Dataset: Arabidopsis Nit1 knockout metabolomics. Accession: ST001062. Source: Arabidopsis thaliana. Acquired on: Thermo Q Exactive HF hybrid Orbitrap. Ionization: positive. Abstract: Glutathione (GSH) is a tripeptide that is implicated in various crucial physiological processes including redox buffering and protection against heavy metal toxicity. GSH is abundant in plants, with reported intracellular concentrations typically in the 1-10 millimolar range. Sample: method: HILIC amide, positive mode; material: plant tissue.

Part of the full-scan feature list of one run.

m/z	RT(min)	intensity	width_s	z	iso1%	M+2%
84.045	0.04	6.8e5	3	-	-	-
88.076	0.08	4.0e6	4	-	-	-
84.045	0.09	6.7e5	2	-	-	-
88.076	0.11	4.1e6	7	-	-	-
92.037	0.12	1.0e6	4	-	-	-
61.040	0.13	1.6e6	3	1	1	-
74.097	0.13	7.7e5	3	-	-	-
84.045	0.13	7.5e5	7	-	-	-
114.092	0.13	6.6e5	9	-	-	-
130.050	0.13	1.8e6	17	-	-	-
118.065	0.13	1.6e6	1	-	-	-
122.097	0.15	6.9e5	2	-	-	-
122.097	0.19	6.7e5	5	-	-	-
74.097	0.21	6.8e5	3	-	-	-
61.040	0.23	1.6e6	6	-	-	-
92.037	0.25	1.1e6	2	1	7	-
144.982	0.26	3.0e6	23	-	-	-
88.076	0.27	4.0e6	7	-	-	-
122.097	0.27	6.6e5	8	-	-	-
114.092	0.27	6.2e5	2	-	-	-
61.040	0.28	1.6e6	4	-	-	-
74.097	0.28	6.8e5	2	-	-	-
74.097	0.31	7.0e5	5	-	-	-
84.045	0.32	7.9e5	6	-	-	-
116.071	0.32	7.1e5	11	-	-	-
61.040	0.33	1.5e6	5	-	-	-
88.076	0.34	3.9e6	2	-	-	-
84.045	0.37	7.2e5	3	-	-	-
116.071	0.39	7.3e5	5	-	-	-
118.065	0.41	1.7e6	2	-	-	-
130.050	0.42	1.7e6	4	-	-	-
92.037	0.42	1.1e6	7	-	-	-
74.097	0.42	6.9e5	5	-	-	-
88.076	0.43	3.9e6	7	-	-	-
122.097	0.43	7.0e5	5	-	-	-
84.045	0.44	7.0e5	4	-	-	-
114.092	0.45	6.1e5	11	1	9	-
61.040	0.48	1.7e6	6	-	-	-
130.159	0.48	1.7e6	13	-	-	-
146.981	0.48	1.4e6	15	-	-	-
74.097	0.48	6.5e5	3	-	-	-
84.045	0.48	7.4e5	6	-	-	-
116.071	0.48	7.2e5	8	1	7	-
88.076	0.50	3.9e6	4	-	-	-
74.097	0.52	6.5e5	8	-	-	-
101.079	0.52	5.5e5	8	-	-	-
144.982	0.55	3.1e6	7	-	-	-
144.982	0.58	2.9e6	6	-	-	-
163.133	0.58	2.2e6	7	-	-	-
61.040	0.59	1.5e6	3	-	-	-
116.071	0.61	6.4e5	2	-	-	-
74.097	0.62	6.4e5	5	-	-	-
88.076	0.64	3.9e6	5	-	-	-
61.040	0.64	1.5e6	1	-	-	-
130.159	0.64	1.5e6	2	-	-	-
114.092	0.64	6.0e5	10	-	-	-
122.097	0.64	6.8e5	14	-	-	-
74.097	0.64	6.5e5	3	-	-	-
116.071	0.64	6.4e5	2	-	-	-
61.040	0.70	1.6e6	8	-	-	-
74.097	0.71	6.4e5	4	-	-	-
214.102	0.71	6.1e5	48	-	-	-
84.045	0.71	6.0e5	3	1	10	-
114.092	0.73	6.0e5	5	-	-	-
118.065	0.74	1.5e6	2	-	-	-
92.037	0.74	1.0e6	3	-	-	-
116.071	0.74	7.0e5	6	-	-	-
102.128	0.75	4.3e6	24	-	-	-
144.982	0.75	3.1e6	21	-	-	-
130.050	0.75	2.1e6	62	-	-	-
146.981	0.75	1.4e6	22	-	-	-
210.110	0.75	9.6e5	46	-	-	-
84.045	0.75	7.3e5	3	-	-	-
124.087	0.75	5.7e5	3	1	5	-
88.076	0.78	4.1e6	9	-	-	-
122.097	0.78	6.9e5	4	-	-	-
74.097	0.78	6.8e5	4	-	-	-
370.980	0.79	6.7e5	2	-	-	-
135.017	0.80	8.9e5	2	-	-	-
368.983	0.80	6.2e5	2	-	-	-
491.293	0.80	6.4e5	2	1	35	-
88.076	0.81	3.9e6	3	-	-	-
210.110	0.84	6.3e5	3	-	-	-
226.084	0.84	5.6e5	3	-	-	-
610.185	0.86	2.2e6	2	1	59	42
708.513	0.86	9.8e5	2	1	48	12
684.204	0.86	6.4e5	2	-	-	-
647.459	0.86	6.2e5	2	1	49	-
701.411	0.86	5.8e5	2	1	48	19
871.575	0.87	8.5e5	2	1	60	20
518.370	0.88	1.4e6	2	1	27	-
608.526	0.88	1.2e6	2	1	32	-
371.316	0.88	9.1e5	2	1	22	-
419.316	0.88	9.0e5	2	1	27	-
610.542	0.88	6.5e5	2	1	44	-
391.285	0.88	1.3e6	2	1	31	-
359.280	0.89	4.3e6	2	1	20	-
403.233	0.89	2.3e6	2	1	24	-
397.236	0.89	5.4e5	2	1	25	-
279.160	0.90	4.9e6	2	1	18	-
149.024	0.90	2.5e6	2	1	8	-
385.199	0.90	1.8e6	2	1	22	-
155.070	0.90	1.3e6	2	-	-	-
369.225	0.90	9.5e5	2	-	-	-
392.301	0.90	6.6e5	2	-	-	-
607.292	0.91	3.7e6	2	1	37	8
231.159	0.91	1.2e6	2	-	-	-
248.053	0.91	1.2e6	2	-	-	-
229.180	0.91	9.0e5	2	-	-	-
205.086	0.91	7.8e5	2	-	-	-
269.248	0.91	6.3e5	2	-	-	-
214.080	0.91	6.0e5	11	-	-	-
313.144	0.91	6.0e5	2	-	-	-
77.039	0.91	5.5e5	11	-	-	-
186.131	0.92	7.4e5	2	-	-	-
227.201	0.92	6.7e5	2	-	-	-
267.172	0.92	2.6e6	2	1	13	-
399.251	0.92	7.0e5	2	-	-	-
292.176	0.92	5.9e5	2	-	-	-
340.249	0.93	8.4e5	5	-	-	-
280.176	0.93	7.6e5	2	-	-	-
246.170	0.93	6.0e5	2	-	-	-
266.160	0.93	5.4e5	2	-	-	-
159.065	0.94	1.6e6	2	-	-	-
230.175	0.94	1.2e6	2	-	-	-
306.301	0.94	1.0e6	2	-	-	-
289.274	0.94	8.0e5	2	-	-	-
277.128	0.94	7.2e5	2	-	-	-
195.138	0.94	6.9e5	2	-	-	-
227.165	0.94	5.6e5	3	-	-	-
269.202	0.94	5.4e5	2	-	-	-
294.155	0.94	5.4e5	2	-	-	-
364.115	0.95	2.6e6	2	1	17	-
209.154	0.95	2.0e6	3	1	13	-
318.110	0.95	1.4e6	2	-	-	-
213.149	0.95	9.4e5	3	-	-	-
348.120	0.95	7.8e5	4	1	18	-
218.121	0.95	7.6e5	2	-	-	-
254.212	0.95	7.2e5	2	-	-	-
250.165	0.95	7.0e5	2	-	-	-
173.133	0.95	6.8e5	2	-	-	-
292.285	0.95	6.0e5	2	-	-	-
431.385	0.95	5.7e5	2	-	-	-
275.259	0.95	5.7e5	2	-	-	-
264.254	0.95	5.2e6	2	1	15	-
169.123	0.95	4.7e6	2	1	11	-
187.127	0.95	4.6e6	2	-	-	-
208.170	0.95	2.6e6	2	-	-	-
424.283	0.95	1.5e6	2	1	27	-
209.178	0.95	1.0e6	2	-	-	-
191.143	0.95	9.3e5	2	-	-	-
408.309	0.95	9.0e5	2	-	-	-
181.123	0.95	7.8e5	3	-	-	-
227.128	0.95	7.4e5	2	-	-	-
195.102	0.95	6.3e5	2	-	-	-
158.154	0.96	3.1e6	2	1	10	-
354.337	0.96	2.9e6	2	1	25	-
220.097	0.96	1.7e6	2	-	-	-
176.071	0.96	1.5e6	2	-	-	-
192.139	0.96	1.4e6	2	-	-	-
291.102	0.96	1.2e6	3	-	-	-
202.144	0.96	1.2e6	3	-	-	-
167.107	0.96	7.5e5	4	-	-	-
185.118	0.96	7.4e5	3	-	-	-
336.327	0.96	6.4e5	3	-	-	-
239.128	0.97	1.5e6	2	1	12	-
308.280	0.97	1.4e6	2	1	15	-
216.160	0.97	1.2e6	3	-	-	-
163.076	0.97	9.9e5	2	-	-	-
291.253	0.97	7.1e5	2	-	-	-
217.107	0.98	3.6e6	2	1	10	-
332.280	0.98	3.3e6	2	1	18	-
234.134	0.98	1.9e6	2	-	-	-
179.064	0.98	1.6e6	2	-	-	-
191.180	0.98	1.6e6	2	1	17	-
172.133	0.98	1.0e6	3	-	-	-
92.037	0.98	8.5e5	7	-	-	-
256.155	0.98	7.8e5	4	-	-	-
153.091	0.98	7.4e5	4	-	-	-
183.078	0.98	7.2e5	2	-	-	-
306.192	0.98	7.0e5	2	-	-	-
242.139	0.98	6.9e5	3	-	-	-
135.117	0.98	6.7e5	2	-	-	-
274.202	0.98	5.7e5	3	-	-	-
235.154	0.99	3.0e6	2	1	11	8
376.306	0.99	2.1e6	2	1	22	-
101.060	0.99	1.6e6	2	-	-	-
252.181	0.99	1.3e6	2	-	-	-
205.097	0.99	6.9e5	2	-	-	-
169.086	0.99	6.6e5	3	-	-	-
420.178	0.99	6.3e5	2	-	-	-
391.123	0.99	6.1e5	2	-	-	-
126.037	0.99	5.8e5	2	-	-	-
130.065	0.99	1.9e6	3	1	9	-
118.065	0.99	1.8e6	14	-	-	-
221.139	0.99	1.6e6	3	1	12	14
422.375	0.99	1.3e6	2	-	-	-
238.165	0.99	1.1e6	3	-	-	-
191.082	0.99	7.1e5	1	-	-	-
153.128	1.00	1.9e6	2	-	-	-
200.201	1.00	1.1e6	2	-	-	-
285.254	1.00	8.4e5	2	-	-	-
200.165	1.00	8.3e5	2	-	-	-
171.138	1.00	7.9e5	2	-	-	-
197.117	1.00	7.9e5	4	-	-	-
228.087	1.00	6.7e5	2	-	-	-
131.107	1.01	2.5e6	2	1	8	-
256.227	1.01	2.2e6	2	-	-	-
257.223	1.01	2.1e6	2	-	-	-
225.978	1.01	1.7e6	2	-	-	-
116.053	1.01	1.7e6	2	-	-	-
258.134	1.01	1.5e6	2	-	-	-
201.066	1.01	1.4e6	2	-	-	-
289.253	1.01	1.0e6	2	1	23	-
227.977	1.01	7.8e5	2	-	-	-
164.056	1.01	7.6e5	1	-	-	-
554.515	1.01	6.6e5	2	-	-	-
224.186	1.02	5.3e6	3	1	11	-
73.065	1.02	1.5e6	3	-	-	-
109.101	1.02	1.5e6	3	-	-	-
149.060	1.02	9.5e5	2	-	-	-
183.065	1.02	8.2e5	2	-	-	-
161.071	1.02	7.7e5	2	-	-	-
211.097	1.02	7.5e5	2	-	-	-
136.076	1.02	5.5e5	2	-	-	-
180.160	1.03	5.1e6	2	1	9	-
107.070	1.03	2.6e6	2	-	-	-
89.060	1.03	1.1e6	2	-	-	-
242.212	1.03	9.7e5	3	-	-	-
225.196	1.03	7.2e5	3	-	-	-
249.170	1.03	6.5e5	2	-	-	-
211.963	1.03	6.1e5	2	-	-	-
421.133	1.03	5.8e5	2	-	-	-
364.115	1.03	5.3e6	2	1	18	8
266.152	1.03	2.3e6	2	-	-	-
250.178	1.03	1.8e6	2	-	-	-
211.170	1.03	1.5e6	2	1	17	-
432.239	1.03	1.5e6	2	1	24	-
193.159	1.03	1.4e6	2	1	13	-
273.254	1.03	1.0e6	2	-	-	-
415.212	1.03	8.4e5	2	1	29	-
175.148	1.03	6.5e5	2	-	-	-
391.123	1.03	5.6e5	2	-	-	-
334.105	1.04	5.2e6	2	1	18	7
277.084	1.04	1.3e6	2	-	-	-
279.094	1.04	7.9e5	2	-	-	-
318.124	1.04	6.9e5	2	-	-	-
284.186	1.04	6.4e5	2	-	-	-
593.276	1.04	6.3e5	1	-	-	-
204.142	1.05	3.1e6	2	1	9	-
115.076	1.05	3.0e6	3	1	7	-
223.060	1.05	2.8e6	2	1	10	-
118.065	1.05	1.8e6	2	-	-	-
187.115	1.05	1.7e6	2	-	-	-
221.075	1.05	1.4e6	2	-	-	-
363.160	1.05	1.4e6	2	-	-	-
203.082	1.05	9.3e5	2	-	-	-
97.065	1.05	8.5e5	2	-	-	-
197.154	1.05	8.0e5	2	-	-	-
222.078	1.05	7.1e5	1	-	-	-
252.137	1.05	6.5e5	2	-	-	-
236.163	1.05	5.6e5	2	-	-	-
150.121	1.06	4.6e6	2	-	-	-
236.093	1.06	3.3e6	3	1	14	-
176.071	1.06	1.9e6	2	-	-	-
183.102	1.06	1.8e6	2	-	-	-
87.081	1.06	1.3e6	2	-	-	-
364.166	1.06	8.3e5	2	-	-	-
372.348	1.06	1.4e6	2	-	-	-
206.081	1.06	8.5e5	2	-	-	-
190.126	1.06	7.7e5	1	-	-	-
128.107	1.06	6.6e5	5	-	-	-
193.144	1.06	5.6e5	2	-	-	-
142.123	1.07	2.0e6	2	-	-	-
235.137	1.07	1.8e6	2	-	-	-
260.180	1.08	6.9e5	3	-	-	-
275.216	1.08	6.0e5	2	-	-	-
217.089	1.08	6.0e5	7	-	-	-
425.227	1.08	1.6e6	2	1	28	-
403.245	1.08	1.5e6	2	-	-	-
187.103	1.08	1.3e6	3	-	-	-
204.552	1.08	9.7e5	2	-	-	-
199.743	1.08	9.6e5	3	-	-	-
96.081	1.08	6.5e5	3	-	-	-
93.070	1.08	5.6e5	3	-	-	-
63.998	1.09	9.7e5	4	-	-	-
237.070	1.10	1.6e6	2	-	-	-
186.149	1.10	1.2e6	5	-	-	-
471.379	1.10	1.0e6	2	-	-	-
194.047	1.10	9.7e5	2	-	-	-
169.134	1.11	3.1e6	2	-	-	-
135.102	1.11	3.1e6	3	-	-	-
130.065	1.11	1.2e6	3	-	-	-
131.061	1.11	1.1e6	2	-	-	-
391.123	1.11	8.9e5	2	-	-	-
119.053	1.11	4.6e6	2	1	7	-
124.112	1.11	3.3e6	2	1	6	-
179.035	1.11	2.6e6	2	-	-	-
226.067	1.11	2.2e6	2	-	-	-
233.169	1.11	1.8e6	2	-	-	-
189.110	1.11	1.5e6	2	-	-	-
71.990	1.11	1.3e6	2	-	-	-
223.094	1.11	1.1e6	2	-	-	-
361.112	1.11	8.5e5	2	-	-	-
91.054	1.11	7.1e5	5	-	-	-
118.069	1.11	6.7e5	2	-	-	-
88.076	1.12	3.7e6	5	-	-	-
173.118	1.12	2.4e6	3	-	-	-
117.102	1.12	1.9e6	2	-	-	-
127.112	1.12	1.8e6	2	-	-	-
137.096	1.12	1.5e6	3	-	-	-
119.086	1.12	1.3e6	2	-	-	-
67.054	1.12	9.5e5	2	-	-	-
105.037	1.12	8.6e5	2	-	-	-
349.162	1.12	7.4e5	2	-	-	-
231.094	1.12	6.7e5	2	-	-	-
98.060	1.12	6.2e5	3	-	-	-
111.081	1.12	5.5e5	2	-	-	-
194.115	1.13	4.2e6	3	1	9	-
210.089	1.13	3.2e6	2	1	15	12
94.065	1.13	1.5e6	2	-	-	-
217.191	1.13	1.2e6	2	-	-	-
607.292	1.13	1.2e6	2	1	36	-
332.140	1.13	6.7e5	2	-	-	-
437.375	1.13	6.4e5	2	-	-	-
229.066	1.13	6.2e5	2	-	-	-
80.050	1.13	4.6e6	2	1	6	-
226.144	1.13	2.7e6	2	-	-	-
111.117	1.13	1.2e6	2	-	-	-
203.082	1.13	7.5e5	2	-	-	-
145.097	1.13	5.7e5	2	-	-	-
180.069	1.14	3.1e6	2	-	-	-
483.377	1.14	7.7e5	2	-	-	-
88.076	1.15	3.7e6	4	-	-	-
87.026	1.15	1.8e6	2	-	-	-
110.097	1.15	7.7e5	2	-	-	-
271.202	1.15	7.2e5	2	-	-	-
95.086	1.15	2.3e6	3	1	9	-
334.155	1.15	2.0e6	2	1	23	-
141.091	1.15	8.4e5	3	-	-	-
196.077	1.15	6.7e5	2	-	-	-
212.051	1.15	6.0e5	2	-	-	-
219.153	1.15	5.7e5	2	-	-	-
217.098	1.15	5.5e5	2	-	-	-
237.170	1.16	3.1e6	3	1	10	-
188.128	1.16	1.2e6	6	-	-	-
304.145	1.16	8.8e5	2	-	-	-
505.390	1.16	7.7e5	2	2	73	-
99.081	1.16	7.5e5	2	-	-	-
350.100	1.16	6.0e5	2	-	-	-
238.202	1.17	3.9e6	2	1	12	-
307.097	1.17	2.5e6	2	-	-	-
89.060	1.17	1.9e6	2	-	-	-
177.095	1.17	3.2e6	2	-	-	-
559.193	1.17	1.6e6	2	-	-	-
542.166	1.17	1.0e6	3	-	-	-
436.309	1.17	6.9e5	3	-	-	-
465.166	1.18	1.4e6	2	1	24	-
527.403	1.18	9.1e5	2	2	79	-
97.076	1.18	8.2e5	3	-	-	-
165.112	1.18	7.8e5	2	-	-	-
244.191	1.18	6.8e5	2	-	-	-
205.137	1.19	5.0e6	2	-	-	-
161.079	1.19	4.1e6	2	1	18	64
96.081	1.19	4.0e6	2	-	-	-
198.035	1.19	4.0e6	2	1	5	-
115.058	1.19	2.2e6	2	-	-	-
182.061	1.19	2.2e6	2	-	-	-
177.106	1.19	1.6e6	2	-	-	-
143.053	1.19	1.4e6	2	-	-	-
161.076	1.19	1.2e6	2	-	-	-
154.123	1.19	1.1e6	2	-	-	-
458.322	1.19	8.6e5	2	-	-	-
112.076	1.19	8.3e5	2	-	-	-
458.824	1.19	8.0e5	2	-	-	-
387.144	1.19	7.0e5	2	-	-	-
195.124	1.20	2.5e6	2	-	-	-
126.091	1.20	2.0e6	2	-	-	-
275.125	1.20	1.3e6	2	-	-	-
430.099	1.20	7.9e5	2	-	-	-
549.417	1.20	7.9e5	2	2	74	-
130.086	1.20	6.3e5	4	-	-	-
144.982	1.20	2.4e6	7	-	-	-
119.053	1.20	1.3e6	2	-	-	-
115.076	1.20	9.1e5	2	-	-	-
470.351	1.20	7.3e5	2	-	-	-
293.081	1.20	5.9e5	3	-	-	-
272.222	1.21	5.3e6	2	1	14	-
254.212	1.21	1.9e6	2	-	-	-
480.335	1.21	8.7e5	2	2	44	-
334.155	1.22	3.9e6	2	-	-	-
82.065	1.22	3.5e6	2	-	-	-
259.048	1.22	2.6e6	2	-	-	-
147.056	1.22	2.6e6	2	-	-	-
85.011	1.22	2.2e6	2	-	-	-
336.108	1.22	2.0e6	2	-	-	-
146.550	1.22	2.0e6	3	-	-	-
243.074	1.22	1.9e6	2	-	-	-
81.034	1.22	1.7e6	2	-	-	-
145.120	1.22	1.7e6	2	-	-	-
